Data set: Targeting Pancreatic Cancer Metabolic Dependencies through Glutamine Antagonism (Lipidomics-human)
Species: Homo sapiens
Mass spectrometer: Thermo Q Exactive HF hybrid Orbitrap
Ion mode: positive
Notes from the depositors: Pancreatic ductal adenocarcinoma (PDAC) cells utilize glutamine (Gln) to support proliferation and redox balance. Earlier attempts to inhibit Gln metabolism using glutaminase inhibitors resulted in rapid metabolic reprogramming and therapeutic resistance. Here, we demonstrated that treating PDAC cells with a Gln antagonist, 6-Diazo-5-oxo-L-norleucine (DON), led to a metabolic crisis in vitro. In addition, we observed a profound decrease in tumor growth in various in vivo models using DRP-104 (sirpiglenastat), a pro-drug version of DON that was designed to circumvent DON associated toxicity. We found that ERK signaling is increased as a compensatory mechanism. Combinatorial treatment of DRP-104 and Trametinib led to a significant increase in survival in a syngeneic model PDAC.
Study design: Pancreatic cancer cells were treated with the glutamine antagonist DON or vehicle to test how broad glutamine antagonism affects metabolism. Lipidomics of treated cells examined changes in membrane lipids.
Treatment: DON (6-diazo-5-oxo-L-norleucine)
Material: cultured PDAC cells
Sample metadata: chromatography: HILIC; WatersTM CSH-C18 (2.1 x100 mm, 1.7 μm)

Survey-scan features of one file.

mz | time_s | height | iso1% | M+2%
138.988 | 1242 | 2.4e4 | - | -
112.087 | 1244 | 5.1e4 | - | -
144.951 | 1244 | 2.5e4 | - | -
70.066 | 1244 | 2.4e4 | - | -
138.106 | 1245 | 6.8e4 | - | -
121.462 | 1247 | 2.6e4 | - | -
77.761 | 1247 | 2.3e4 | - | -
121.507 | 1248 | 2.7e4 | - | -
91.084 | 1254 | 2.4e4 | - | -
121.463 | 1265 | 2.6e4 | - | -
121.508 | 1266 | 2.7e4 | - | -
98.009 | 1269 | 2.6e4 | - | -
139.047 | 1269 | 2.4e4 | - | -
138.106 | 1270 | 2.6e4 | - | -
172.116 | 1270 | 2.5e4 | - | -
77.760 | 1272 | 2.2e4 | - | -
121.506 | 1273 | 2.5e4 | - | -
121.460 | 1274 | 2.5e4 | - | -
85.077 | 1279 | 7.8e4 | - | -
212.151 | 1279 | 3.4e4 | - | -
145.014 | 1279 | 2.5e4 | - | -
203.172 | 1283 | 2.9e4 | - | -
144.951 | 1283 | 2.3e4 | - | -
138.989 | 1283 | 2.3e4 | - | -
77.738 | 1283 | 2.2e4 | - | -
97.974 | 1284 | 2.5e4 | - | -
121.506 | 1284 | 2.5e4 | - | -
212.041 | 1285 | 2.9e4 | - | -
97.975 | 1285 | 2.2e4 | - | -
121.461 | 1288 | 2.5e4 | - | -
121.460 | 1291 | 2.3e4 | - | -
279.093 | 1298 | 8.9e4 | - | -
121.504 | 1298 | 2.5e4 | - | -
110.060 | 1299 | 5.2e4 | - | -
121.503 | 1309 | 2.2e4 | - | -
218.114 | 1312 | 2.2e4 | - | -
211.952 | 1317 | 7.4e4 | - | -
145.014 | 1320 | 2.3e4 | - | -
212.152 | 1323 | 3.2e4 | - | -
121.504 | 1323 | 2.6e4 | - | -
